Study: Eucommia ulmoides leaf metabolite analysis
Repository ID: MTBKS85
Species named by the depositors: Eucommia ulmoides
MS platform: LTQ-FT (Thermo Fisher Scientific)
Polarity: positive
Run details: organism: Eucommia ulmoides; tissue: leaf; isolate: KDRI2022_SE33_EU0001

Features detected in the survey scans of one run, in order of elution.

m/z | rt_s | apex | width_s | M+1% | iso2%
308.001 | 1288 | 5.4e4 | 52 | - | -
380.032 | 1288 | 4.6e4 | 86 | - | -
1163.307 | 1288 | 3.5e4 | 11 | 57 | -
539.137 | 1288 | 2.2e4 | 21 | - | -
347.131 | 1288 | 1.8e4 | 11 | - | -
465.103 | 1288 | 1.5e4 | 19 | - | -
440.103 | 1290 | 2.9e4 | 15 | - | -
781.140 | 1290 | 2.2e4 | 15 | 36 | -
781.167 | 1290 | 1.6e4 | 17 | - | -
627.156 | 1290 | 1.6e4 | 13 | - | -
591.174 | 1290 | 1.3e4 | 19 | - | -
568.297 | 1293 | 2.5e4 | 12 | - | -
415.103 | 1293 | 1.7e4 | 21 | - | -
271.188 | 1295 | 2.3e4 | 38 | - | -
591.159 | 1295 | 1.5e4 | 18 | 32 | -
710.202 | 1297 | 7.4e4 | 16 | 16 | -
709.165 | 1297 | 4.1e4 | 17 | 27 | -
645.182 | 1297 | 3.5e4 | 20 | 33 | -
709.186 | 1297 | 3.2e4 | 23 | - | -
1287.341 | 1297 | 3.1e4 | 19 | 64 | -
377.042 | 1297 | 2.6e4 | 9 | - | -
663.148 | 1297 | 2.3e4 | 14 | 95 | -
573.252 | 1297 | 2.3e4 | 14 | - | -
1309.323 | 1297 | 2.1e4 | 17 | - | -
441.137 | 1297 | 1.9e4 | 13 | - | -
307.994 | 1297 | 1.4e4 | 147 | - | -
311.995 | 1297 | 1.4e4 | 14 | - | -
875.211 | 1299 | 1.3e4 | 18 | - | -
453.138 | 1303 | 1.9e4 | 7 | - | -
964.346 | 1305 | 6.2e4 | 12 | 58 | 14
346.150 | 1305 | 6.0e4 | 6 | - | -
391.158 | 1305 | 6.0e4 | 14 | 20 | -
309.998 | 1305 | 4.5e4 | 17 | - | -
662.209 | 1305 | 4.0e4 | 28 | 32 | -
969.302 | 1305 | 3.3e4 | 9 | 61 | -
378.025 | 1305 | 2.7e4 | 248 | - | -
1304.368 | 1305 | 2.2e4 | 19 | - | -
493.137 | 1305 | 2.1e4 | 13 | 49 | -
667.164 | 1305 | 2.1e4 | 28 | - | -
782.209 | 1305 | 1.7e4 | 7 | 74 | -
